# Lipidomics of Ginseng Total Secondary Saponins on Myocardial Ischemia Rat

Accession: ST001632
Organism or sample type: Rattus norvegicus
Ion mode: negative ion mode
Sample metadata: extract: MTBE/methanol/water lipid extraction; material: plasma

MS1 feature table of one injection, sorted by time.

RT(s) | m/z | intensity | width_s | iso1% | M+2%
1329 | 845.569 | 1.5e3 | 5 | - | -
1329 | 714.461 | 1.1e3 | 7 | - | -
1330 | 894.549 | 2.5e3 | 14 | - | -
1330 | 879.598 | 1.8e3 | 14 | - | -
1330 | 736.481 | 1.5e3 | 11 | - | -
1331 | 855.582 | 1.6e3 | 5 | - | -
1334 | 857.613 | 1.3e3 | 35 | - | -
1335 | 792.532 | 2.9e3 | 7 | - | -
1335 | 844.565 | 2.1e3 | 34 | - | -
1339 | 858.681 | 2.4e3 | 10 | - | -
1339 | 793.537 | 1.2e3 | 15 | - | -
1340 | 886.555 | 2.0e3 | 17 | - | -
1342 | 713.457 | 1.8e3 | 49 | - | -
1343 | 804.565 | 1.4e3 | 19 | - | -
1345 | 855.581 | 1.7e3 | 8 | - | -
1347 | 610.419 | 1.6e3 | 19 | - | -
1351 | 816.533 | 2.2e3 | 12 | - | -
1356 | 870.550 | 2.1e3 | 17 | - | -
1356 | 856.596 | 1.4e3 | 10 | - | -
1357 | 748.570 | 1.7e3 | 23 | - | -
1358 | 922.583 | 1.1e3 | 10 | - | -
1359 | 804.564 | 1.6e3 | 10 | - | -
1362 | 713.457 | 1.4e3 | 15 | - | -
1363 | 858.680 | 2.3e3 | 23 | - | -
1364 | 736.480 | 2.4e3 | 5 | - | -
1364 | 830.563 | 2.0e3 | 49 | - | -
1364 | 966.664 | 1.9e3 | 27 | - | -
1366 | 820.565 | 2.0e3 | 22 | - | -
1366 | 413.279 | 1.8e3 | 17 | - | -
1368 | 851.565 | 2.6e3 | 39 | - | -
1368 | 895.553 | 1.6e3 | 15 | - | -
1371 | 845.568 | 9.2e2 | 7 | - | -
1374 | 793.536 | 1.3e3 | 13 | - | -
1375 | 568.363 | 1.6e3 | 42 | - | -
1380 | 819.552 | 1.7e3 | 25 | - | -
1380 | 748.570 | 1.4e3 | 7 | - | -
1382 | 886.555 | 1.9e3 | 10 | - | -
1383 | 804.565 | 1.7e3 | 13 | - | -
1383 | 845.567 | 1.6e3 | 13 | - | -
1383 | 736.481 | 1.2e3 | 11 | - | -
